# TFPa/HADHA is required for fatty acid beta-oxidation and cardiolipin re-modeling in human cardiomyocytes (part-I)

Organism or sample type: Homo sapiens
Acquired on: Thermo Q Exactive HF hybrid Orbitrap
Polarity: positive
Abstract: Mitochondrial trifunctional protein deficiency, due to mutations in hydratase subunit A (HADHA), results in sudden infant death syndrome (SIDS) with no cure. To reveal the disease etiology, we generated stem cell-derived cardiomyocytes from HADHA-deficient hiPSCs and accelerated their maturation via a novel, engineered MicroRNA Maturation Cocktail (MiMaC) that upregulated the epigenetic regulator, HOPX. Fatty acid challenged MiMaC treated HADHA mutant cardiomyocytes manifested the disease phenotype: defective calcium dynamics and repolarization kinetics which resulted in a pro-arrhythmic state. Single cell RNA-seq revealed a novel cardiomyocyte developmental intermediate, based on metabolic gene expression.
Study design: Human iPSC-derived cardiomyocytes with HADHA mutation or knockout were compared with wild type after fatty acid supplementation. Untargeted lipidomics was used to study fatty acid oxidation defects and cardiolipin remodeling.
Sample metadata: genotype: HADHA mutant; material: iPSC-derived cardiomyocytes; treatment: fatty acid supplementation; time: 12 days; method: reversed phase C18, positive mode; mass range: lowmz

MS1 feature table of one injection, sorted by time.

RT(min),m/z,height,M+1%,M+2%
9.15,121.0285,3.0e5,-,-
9.16,703.6215,1.1e6,43,-
9.16,700.6726,2.2e5,-,-
9.17,130.1533,2.5e5,-,-
9.17,726.6967,2.4e5,57,-
9.18,698.6660,1.6e6,47,-
9.18,623.5033,3.6e5,43,-
9.18,369.3514,2.3e5,-,-
9.19,663.6287,9.7e5,40,-
9.19,790.6923,5.7e5,-,-
9.19,968.7706,5.0e5,66,-
9.19,135.0838,4.8e5,-,-
9.20,279.1735,3.0e5,-,-
9.20,994.7854,4.1e5,63,27
9.20,575.5035,3.9e5,39,-
9.21,757.6128,2.4e6,59,17
9.21,573.4876,5.5e5,42,-
9.21,791.6953,3.0e5,-,-
9.22,962.8161,2.4e5,55,-
9.23,892.7388,1.8e6,55,-
9.23,866.7238,9.0e5,60,-
9.23,760.5848,3.9e5,-,-
9.25,218.1209,2.3e5,-,-
9.25,142.0040,2.3e5,-,-
9.27,627.5348,1.3e6,42,14
9.27,918.7545,1.2e6,63,-
9.27,922.7616,4.5e5,76,-
9.27,921.7441,3.3e5,-,-
9.27,671.5036,3.1e5,-,-
9.27,523.3783,2.5e5,30,-
9.28,816.7078,2.1e6,59,18
9.28,907.7287,2.0e6,-,-
9.28,220.1754,6.1e5,-,-
9.28,399.2528,5.1e5,-,-
9.28,220.4262,4.3e5,-,-
9.28,220.1822,3.7e5,-,-
9.28,455.3158,3.5e5,25,-
9.28,591.4407,2.4e5,38,-
9.28,197.0808,2.4e6,11,-
9.28,467.3156,5.0e5,41,-
9.28,535.3782,4.6e5,44,-
9.28,781.6124,3.6e5,62,-
9.28,713.5508,3.6e5,55,-
9.28,441.2999,3.6e5,-,-
9.28,198.1767,3.1e5,-,-
9.28,509.3626,2.7e5,-,-
9.28,395.3672,2.3e5,-,-
9.29,908.7470,2.7e6,75,24
9.29,964.8115,2.1e6,68,29
9.29,936.7805,9.0e5,72,22
9.29,901.6469,4.8e5,56,17
9.29,603.4407,4.6e5,-,-
9.29,645.4878,3.0e5,-,-
9.29,821.6625,2.7e5,34,-
9.29,577.4253,2.5e5,-,-
9.29,220.4330,2.2e5,-,-
9.30,842.7233,2.4e6,56,22
9.30,625.5190,3.4e5,-,-
9.30,953.8047,2.9e5,-,-
9.32,740.6763,6.0e5,53,-
9.32,214.0705,3.0e5,-,-
9.33,163.1328,3.0e6,-,-
9.33,149.0296,2.1e5,-,-
9.34,944.7704,2.3e6,74,-
9.34,949.7252,6.6e5,-,-
9.34,972.7942,4.3e5,46,-
9.34,750.5590,2.9e5,-,-
9.34,626.5226,2.1e5,-,-
9.35,836.7707,2.2e5,56,-
9.36,214.0324,2.5e5,-,-
9.36,214.1015,1.0e6,-,-
9.36,214.1087,2.5e5,-,-
9.37,130.1535,2.4e5,-,-
9.38,766.6921,1.0e6,58,-
9.38,130.1613,6.6e5,-,-
9.38,950.7290,3.0e5,-,-
9.39,868.7390,2.6e6,-,-
9.39,132.1383,8.4e5,-,-
9.39,847.6787,5.6e5,58,-
9.39,225.2092,4.2e5,-,-
9.39,938.8175,3.1e5,77,-
9.39,923.7099,2.6e5,87,-
9.39,130.1533,2.5e5,-,-
9.39,912.8010,2.5e5,54,-
9.39,771.6473,3.2e5,55,-
9.40,873.6946,8.1e5,70,-
9.40,832.6965,5.5e5,62,-
9.40,317.1148,4.1e5,12,-
9.40,216.9228,3.7e5,-,-
9.40,279.1772,2.8e5,-,-
9.41,163.1328,2.9e6,-,-
9.41,279.1523,5.5e5,-,-
9.41,135.0838,5.4e5,-,-
9.41,226.9512,4.2e5,-,-
9.41,279.1451,3.8e5,-,-
9.42,862.7861,3.3e5,84,-
9.42,369.3516,2.3e5,-,-
9.43,792.7077,2.6e6,57,17
9.43,413.2661,1.7e6,28,4
9.43,797.6631,9.3e5,52,19
